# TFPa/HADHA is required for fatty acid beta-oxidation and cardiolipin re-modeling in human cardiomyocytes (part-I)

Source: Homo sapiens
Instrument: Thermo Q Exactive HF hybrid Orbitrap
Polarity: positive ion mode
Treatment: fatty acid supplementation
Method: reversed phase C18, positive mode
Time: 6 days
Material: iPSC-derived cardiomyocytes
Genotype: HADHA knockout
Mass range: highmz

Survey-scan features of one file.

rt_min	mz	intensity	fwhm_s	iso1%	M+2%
4.98	1920.3656	1.8e5	5	-	-
4.98	1975.8539	1.6e5	6	-	-
4.98	1987.3778	1.1e5	5	112	-
4.98	1203.3302	7.6e4	3	-	-
4.99	1595.0900	4.1e5	4	-	-
4.99	1577.6252	3.5e5	4	-	-
4.99	1960.3942	3.0e5	3	128	74
4.99	1947.3927	2.9e5	3	131	-
4.99	1963.8881	2.8e5	4	84	86
4.99	1959.8993	2.8e5	3	-	-
4.99	1546.5818	2.8e5	4	71	-
4.99	1929.3672	2.7e5	2	106	-
4.99	1582.6115	2.6e5	4	217	-
4.99	1430.0227	2.6e5	4	117	-
4.99	1973.8852	2.3e5	3	159	-
4.99	1602.6049	1.4e5	4	-	-
5.00	1569.4709	4.4e5	3	-	-
5.00	1952.3932	4.2e5	4	60	-
5.00	1460.0633	4.1e5	3	104	-
5.00	1595.6122	3.7e5	2	77	-
5.00	1961.8879	3.3e5	4	-	-
5.00	1964.3870	3.1e5	8	86	103
5.00	1936.3805	2.8e5	4	121	-
5.00	1928.8726	2.7e5	4	-	-
5.00	1926.3649	2.6e5	3	117	-
5.00	1957.8750	2.4e5	11	-	-
5.00	1494.0680	2.1e5	3	-	-
5.00	1562.0444	2.0e5	2	-	-
5.00	1915.8668	1.9e5	4	-	-
5.00	1594.6226	1.8e5	3	-	-
5.00	1992.3730	1.8e5	5	-	-
5.00	1970.4080	1.7e5	3	-	-
5.00	1585.5932	1.7e5	8	-	-
5.00	1671.1399	1.3e5	4	-	-
5.00	1593.6183	7.2e4	5	-	-
5.01	1948.8805	3.2e5	3	134	-
5.01	1973.4052	2.9e5	3	-	-
5.01	1967.3743	2.1e5	4	-	-
5.01	1615.1426	2.1e5	4	-	-
5.01	1496.0646	2.1e5	3	-	-
5.01	1969.3758	1.2e5	4	-	-
5.02	1559.5923	2.5e5	4	-	-
5.02	1976.3511	1.3e5	6	-	-
5.03	1649.1458	2.5e5	2	-	-
5.03	1652.0849	2.2e5	3	-	-
5.03	1931.3583	2.2e5	7	-	-
5.03	1644.1994	2.1e5	2	60	-
5.03	1480.1250	1.8e5	3	-	-
5.03	1548.5983	1.3e5	2	-	-
5.03	1670.1209	1.2e5	2	-	-
5.03	1486.0795	4.3e5	4	59	-
5.03	1778.1487	1.6e5	2	-	-
5.03	1972.8468	1.1e5	3	-	-
5.03	1584.5819	1.1e5	2	-	-
5.04	1699.0707	1.3e5	3	94	-
5.05	1456.0386	4.0e5	4	103	-
5.05	1922.8427	1.7e5	4	113	-
5.05	1949.3460	1.7e5	5	-	-
5.05	1450.1179	1.4e5	3	118	-
5.05	1954.8490	1.3e5	3	-	-
5.05	1974.3315	8.3e4	2	-	-
5.06	1563.5855	4.0e5	5	64	38
5.06	1946.3598	3.4e5	4	125	-
5.06	1937.3397	3.1e5	2	91	69
5.06	1458.1078	2.7e5	2	-	-
5.06	1934.3501	2.4e5	4	117	-
5.06	1933.8456	2.2e5	2	104	-
5.06	1912.8328	2.1e5	3	64	-
5.06	1532.3118	2.0e5	3	96	-
5.06	1931.8545	1.9e5	4	-	-
5.06	1959.8327	1.7e5	2	-	-
5.06	1681.1229	1.7e5	5	-	-
5.06	1929.8425	1.6e5	3	-	-
5.06	1962.8309	1.5e5	2	-	-
5.06	1532.3618	1.5e5	3	-	-
5.06	1901.8253	1.4e5	3	-	-
5.06	1925.3411	1.4e5	4	127	-
5.06	1953.3385	1.3e5	3	92	-
5.06	1550.5685	1.3e5	4	88	-
5.06	1281.8000	1.2e5	4	61	-
5.06	1950.8538	1.1e5	9	-	-
5.06	1297.8330	9.6e4	2	-	-
5.06	1961.3462	9.6e4	5	150	-
5.06	1967.3473	9.1e4	4	-	-
5.06	1976.8389	8.8e4	4	-	-
5.06	1549.5935	8.7e4	6	-	-
5.06	1988.8441	8.7e4	3	-	-
5.06	1909.8448	8.3e4	5	-	-
5.06	1439.0175	8.1e4	3	-	-
5.06	1448.0686	7.8e4	5	-	-
5.07	1560.5875	2.1e5	8	-	-
5.08	1955.8630	2.5e5	5	82	-
5.08	1943.3566	2.2e5	6	112	93
5.08	1554.5742	1.9e5	4	75	45
5.08	1911.3510	1.6e5	4	-	-
5.08	1941.3526	1.3e5	5	-	-
5.08	1913.3297	1.2e5	5	-	-
5.09	1569.3464	3.1e5	3	-	-
5.09	1568.2677	3.0e5	2	68	-
5.09	1572.6046	2.8e5	3	68	-
5.09	1568.3937	2.4e5	3	84	-
5.09	1944.8721	2.4e5	7	117	-
5.09	1550.3676	2.3e5	3	93	-
5.09	1964.3824	2.3e5	3	-	-
5.09	1462.0855	2.0e5	5	89	-
5.09	1922.3518	1.9e5	5	73	65
5.09	1933.8761	1.8e5	2	-	-
5.09	1958.8577	1.8e5	5	90	82
5.09	1910.8505	1.7e5	3	89	-
5.09	1495.0747	1.7e5	9	-	-
5.09	1968.3451	1.6e5	5	80	72
5.09	1561.6145	1.6e5	2	-	-
5.09	1939.8561	1.5e5	4	69	87
5.09	1575.5878	1.4e5	4	94	108
5.09	1638.1021	1.3e5	6	75	-
5.09	1454.0176	1.3e5	3	79	-
5.09	1920.3530	1.3e5	2	-	-
5.09	1930.3466	1.3e5	4	183	-
5.09	1932.3612	1.3e5	8	-	-
5.09	1951.8460	1.2e5	4	124	101
5.09	1976.3224	1.1e5	5	97	-
5.09	1915.8401	1.1e5	3	-	-
5.09	1538.5678	1.1e5	4	94	-
5.09	1589.5834	1.1e5	8	-	-
5.09	1928.8492	1.1e5	3	-	-
5.09	1569.5515	1.1e5	3	-	-
5.09	1995.3473	1.0e5	7	-	-
5.09	1966.8585	1.0e5	5	-	-
5.09	1682.1276	9.8e4	6	-	-
5.09	1496.0517	2.5e5	4	83	-
5.09	1955.3664	2.2e5	5	117	-
5.09	1968.8698	1.7e5	2	78	71
5.09	1495.0871	1.7e5	6	-	-
5.09	1624.1404	1.5e5	2	-	-
5.09	1570.6272	1.4e5	3	-	-
5.09	1962.3696	1.4e5	6	-	-
5.09	1307.8142	1.2e5	2	62	29
5.09	1924.8604	1.2e5	3	-	-
5.09	1580.5812	1.2e5	5	-	-
5.09	1551.5840	1.2e5	2	-	-
5.09	1586.5997	1.1e5	3	-	-
5.09	1982.3813	1.1e5	3	-	-
5.09	1548.5887	9.9e4	3	-	-
5.09	1329.7986	9.3e4	6	38	-
5.09	1530.5624	4.1e4	6	-	-
5.10	1586.0823	2.8e5	3	-	-
5.10	1980.3619	1.2e5	5	-	-
5.10	1966.3573	1.1e5	3	-	-
5.10	1978.8586	1.1e5	7	108	-
5.10	1991.8605	7.2e4	6	-	-
5.11	1598.5852	7.5e4	5	-	-
5.12	1622.1248	4.4e5	3	-	-
5.12	1610.1008	3.4e5	2	85	85
5.12	1626.0649	1.7e5	4	120	-
5.12	1588.5999	8.6e4	6	-	-
5.12	1984.3407	7.8e4	5	-	-
5.12	1989.8701	6.9e4	8	128	-
5.13	1650.0862	4.2e5	3	97	-
5.13	1703.1331	3.8e5	3	87	52
5.13	1621.0947	3.7e5	3	-	-
5.13	1538.1431	2.7e5	3	89	-
5.13	1231.7628	2.6e5	3	66	23
5.13	1866.2619	2.4e5	2	92	59
5.13	1538.0519	2.1e5	7	92	-
5.13	1513.0400	1.9e5	2	-	-
5.13	1672.0728	1.9e5	3	66	54
5.13	1642.1031	1.8e5	3	90	80
5.13	1634.0925	1.4e5	3	56	-
5.13	1636.1135	1.4e5	4	-	-
5.13	1257.7931	1.4e5	6	69	-
5.13	1729.1420	1.3e5	2	-	-
5.13	1951.3178	1.3e5	2	87	-
5.13	1996.3689	1.3e5	5	70	-
5.13	1986.3658	1.2e5	5	-	-
5.13	1217.7875	1.2e5	2	52	-
5.13	1973.8666	1.1e5	5	89	-
5.13	1985.8688	1.1e5	6	83	-
5.13	1995.8788	1.1e5	6	85	98
5.13	1988.3757	9.8e4	6	-	-
5.13	1687.1328	9.6e4	2	83	-
5.13	1983.3490	8.7e4	5	98	-
5.13	1972.3689	8.4e4	4	-	-
5.13	1480.0409	8.3e4	5	93	-
5.13	1603.5834	8.2e4	5	110	-
5.13	1626.5804	7.4e4	4	279	-
5.13	1591.5722	7.4e4	4	-	-
5.13	1645.1981	7.3e4	4	-	-
5.13	1634.5728	7.3e4	3	-	-
5.13	1595.5921	7.1e4	7	-	-
5.13	1631.5877	7.1e4	4	94	-
5.13	1601.5739	6.7e4	5	-	-
5.13	1616.5815	6.4e4	3	-	-
5.13	1606.5806	6.1e4	3	-	-
5.13	1981.8582	6.0e4	4	136	-
5.13	1636.5783	5.7e4	5	-	-
5.13	1991.3517	5.7e4	7	-	-
5.13	1665.1154	5.7e4	3	-	-
5.13	1441.0402	5.7e4	4	-	-
5.14	1954.3501	8.7e4	4	-	-
5.14	1992.8593	7.8e4	5	140	-
5.14	1620.5884	6.3e4	2	-	-
5.14	1216.8169	4.7e4	4	-	-
5.15	1566.1259	3.8e5	3	98	-
5.15	1646.1344	1.4e5	5	111	-
5.15	1962.8671	1.1e5	4	-	-
5.15	1978.3456	1.0e5	6	112	-
5.15	1590.5707	8.0e4	3	92	-
5.15	1794.2317	7.9e4	3	-	-
5.15	1577.6116	7.2e4	4	-	-
5.15	1668.1083	6.1e4	3	-	-
5.15	1600.0436	1.6e5	4	-	-
5.15	1961.3607	1.1e5	5	-	-
5.15	1998.3777	8.6e4	4	-	-
5.15	1938.8712	7.0e4	5	-	-
5.15	1610.5788	7.0e4	4	-	-
5.15	1579.5745	6.5e4	9	-	-
5.16	1605.5739	5.2e4	3	-	-
5.17	1279.7849	1.4e5	4	72	39
5.17	1616.1464	1.1e5	2	92	-
5.17	1987.8792	1.0e5	6	92	-
5.17	1570.0659	1.0e5	2	124	-
5.17	1984.8692	9.3e4	4	-	-
5.17	1567.5796	7.7e4	2	-	-
5.17	1599.5862	7.0e4	6	87	-
5.17	1540.5940	6.5e4	3	-	-
5.17	1594.5774	6.0e4	3	-	-
5.17	1468.0702	5.9e4	4	-	-
5.17	1543.5914	5.7e4	6	-	-
5.18	1501.1295	4.0e5	2	-	-
5.18	1601.0477	2.0e5	4	-	-
5.18	1540.0698	1.8e5	2	-	-
5.18	1596.0885	1.3e5	2	-	-
5.18	1974.3614	1.2e5	5	-	-
5.18	1926.8752	1.2e5	2	-	-
5.18	1544.5961	1.1e5	2	83	-
5.18	1985.3632	1.1e5	5	-	-
5.18	1565.6206	1.0e5	3	80	-
5.18	1949.8782	9.7e4	2	-	-
5.18	1602.5838	9.3e4	6	269	-
5.18	1553.6105	9.2e4	2	83	-
5.18	1983.3676	9.1e4	3	-	-
5.18	1981.8946	8.9e4	3	90	-
5.18	1943.3833	8.6e4	1	-	-
5.18	1989.3763	8.5e4	2	-	-
5.18	1611.5861	8.4e4	1	83	88
5.18	1994.8688	8.1e4	7	-	-
5.18	1216.3130	7.8e4	3	-	-
5.18	1999.3697	7.5e4	4	-	-
5.18	1623.5915	7.3e4	5	91	-
5.18	1607.5873	6.9e4	7	-	-
5.18	1462.1408	6.6e4	2	-	-
5.18	1596.5920	6.4e4	4	124	-
5.18	1578.5845	6.4e4	4	-	-
5.18	1532.6015	6.3e4	2	-	-
5.18	1573.6008	6.2e4	3	108	-
5.18	1621.5934	6.1e4	6	-	-
5.18	1913.8638	6.0e4	1	-	-
5.18	1586.6124	5.9e4	2	-	-
5.18	1570.6167	5.8e4	1	-	-
5.18	1619.0668	5.5e4	6	-	-
5.18	1935.3503	5.4e4	3	-	-
5.18	1638.5955	5.1e4	3	-	-
5.18	1929.8963	5.0e4	3	-	-
5.18	1647.5875	4.2e4	6	-	-
5.19	1616.6183	5.6e4	3	-	-
5.20	1675.0821	9.9e4	3	143	-
5.20	1670.1109	6.2e4	3	-	-
5.20	1687.1036	6.2e4	2	-	-
5.20	1656.5833	4.4e4	3	-	-
5.20	1679.1380	3.9e5	2	79	66
5.20	1725.1076	2.5e5	2	89	92
5.20	1461.1467	2.1e5	4	-	-
5.20	1663.1142	1.8e5	4	-	-
5.20	1609.1604	1.7e5	2	68	-
5.20	1702.1161	1.6e5	2	-	-
5.20	1283.7948	1.4e5	4	100	-
5.20	1721.1558	1.0e5	3	94	61
5.20	1747.0888	9.7e4	2	95	79
5.20	1699.0624	9.0e4	2	83	-
5.20	1751.1192	8.5e4	2	-	-
5.20	1243.8090	5.9e4	3	103	-
5.20	1718.1226	5.8e4	2	-	-
5.20	1670.6093	4.4e4	2	-	-
5.20	1641.6160	3.9e4	2	-	-
5.21	1632.1155	4.3e5	4	63	24
5.21	1628.2042	3.1e5	3	89	85
5.21	1800.1331	3.0e5	2	99	57
5.21	1677.0998	2.4e5	3	98	-
5.21	1673.1598	1.4e5	3	121	54
5.21	1613.2073	1.2e5	2	95	-
5.21	1823.1128	1.0e5	2	-	-
5.21	1695.1406	9.5e4	3	101	-
5.21	1827.1538	9.3e4	2	-	-
5.21	1753.1415	7.0e4	2	-	-
5.21	1743.1356	5.6e4	2	127	-
5.21	1627.1716	4.5e4	2	-	-
5.21	1570.6308	3.7e4	3	-	-
5.22	1683.1794	3.3e5	2	100	48
5.22	1664.1364	2.9e5	3	89	-
5.22	1804.1673	2.3e5	2	82	60
5.22	1654.2197	1.8e5	2	93	-
5.22	1795.1855	1.1e5	2	112	-
5.23	1549.2002	3.3e5	3	-	-
5.23	1593.2161	1.6e5	3	-	-
5.23	1699.1796	1.5e5	3	100	-
5.23	1670.2071	1.1e5	3	85	-
5.23	1661.0993	1.0e5	3	86	-
5.23	1560.6333	9.7e4	2	-	-
5.24	1477.6077	2.7e5	2	-	-
5.24	1488.0372	1.1e5	2	-	-
5.24	1624.1961	1.0e5	2	-	-
5.24	1405.1104	1.0e5	2	127	-
5.24	1986.3357	9.6e4	2	-	-
5.24	1507.6305	7.6e4	2	-	-
5.25	1442.0947	3.2e5	3	99	43
5.25	1482.0743	3.0e5	3	143	-
5.25	1474.5753	2.6e5	2	-	-
5.25	1551.2242	2.3e5	3	-	-
5.25	1839.8682	1.7e5	3	-	-
5.25	1440.0433	1.1e5	3	-	-
5.25	1556.0904	4.2e5	3	-	-
5.25	1835.8267	3.5e5	2	73	-
5.25	1836.3277	2.6e5	3	-	-
5.25	1833.7990	2.2e5	3	-	-
5.25	1829.3802	1.8e5	2	-	-
5.26	1398.0288	4.3e5	5	83	52
5.26	1821.7969	4.0e5	2	-	-
5.26	1822.3010	2.5e5	2	-	-
5.26	1513.0592	2.0e5	4	-	-
5.26	1489.0705	1.0e5	4	-	-
5.27	1834.3053	2.1e5	2	-	-
5.29	1624.1415	1.7e5	3	-	-
5.31	1409.0754	4.4e5	4	-	-
5.31	1408.0702	2.3e5	4	-	-
5.31	1869.3659	1.9e5	6	208	-
5.32	1873.3797	3.6e5	3	-	-
5.32	1865.8420	2.4e5	5	-	-
5.32	1874.3563	1.4e5	5	-	-
5.33	1487.6042	4.2e5	3	-	-
5.33	1608.1226	3.4e5	3	-	-
5.35	1453.0785	3.5e5	5	-	-
5.35	1891.8999	3.0e5	3	-	-
5.36	1909.9215	3.0e5	5	140	-
5.37	1493.1963	3.8e5	2	-	-
5.37	1918.9270	3.7e5	4	127	-
5.38	1542.6408	4.0e5	4	-	-
5.39	1921.9235	1.8e5	7	236	-
5.40	1926.9165	4.1e5	4	-	-
5.40	1652.1703	1.7e5	5	-	-
5.41	1937.4235	2.0e5	6	-	-
5.41	1941.4311	3.3e5	3	-	-
5.41	1924.9249	3.2e5	5	-	-
5.42	1934.9165	2.4e5	6	119	-
5.43	1954.9174	3.4e5	5	125	-
5.43	1943.4316	3.1e5	2	177	-
5.44	1606.1152	4.3e5	5	-	-
5.44	1957.4253	2.7e5	5	141	-
5.44	1925.9093	2.6e5	5	-	-
5.44	1960.4115	2.5e5	8	128	-
5.44	1951.9295	2.4e5	3	-	-
5.44	1939.4196	2.4e5	3	-	-
5.44	1557.6599	2.3e5	3	-	-
5.45	1493.0791	4.2e5	4	-	-
5.45	1493.1940	3.9e5	5	-	-
5.45	1281.8399	3.7e5	4	-	-
5.45	1630.1183	3.3e5	5	-	-
5.45	1479.0947	2.9e5	2	-	-
5.45	1942.9191	2.8e5	6	-	-
5.45	1972.9313	2.5e5	4	111	-
5.45	1966.9315	2.5e5	7	93	-
5.45	1632.1351	2.5e5	3	-	-
5.45	1952.4123	2.4e5	7	-	-
5.45	1938.9158	2.4e5	5	-	-
5.45	1948.9085	2.2e5	9	-	-
5.45	1962.9203	2.1e5	6	118	-
5.46	1969.9388	3.8e5	1	-	-
5.46	1959.9244	2.5e5	4	98	-
5.47	1595.6702	2.4e5	2	-	-
5.47	1644.1820	2.3e5	3	74	-
5.47	1964.4227	2.1e5	4	-	-
5.47	1954.4237	1.9e5	5	-	-
5.47	1991.9295	1.9e5	4	-	-
5.47	1612.1484	1.8e5	8	-	-
5.47	1283.8427	1.5e5	2	-	-
5.47	1573.3004	3.7e5	4	-	-
5.47	1981.4400	3.1e5	2	73	66
5.47	1615.1631	2.8e5	4	-	-
5.47	1543.2108	2.7e5	2	-	-
5.47	1966.4133	2.5e5	7	87	-
5.47	1964.9055	2.0e5	5	-	-
5.47	1596.6525	2.0e5	5	130	-
5.47	1979.9338	2.0e5	3	100	-
5.47	1581.6526	1.9e5	4	115	-
5.48	1453.0938	3.7e5	7	56	-
5.48	1508.1602	3.1e5	4	-	-
5.48	1972.4096	2.4e5	4	108	104
5.48	1958.9212	2.2e5	7	-	-
5.48	1589.6260	2.0e5	3	66	-
5.48	1584.6668	2.0e5	5	-	-
5.48	1974.9266	1.8e5	7	-	-
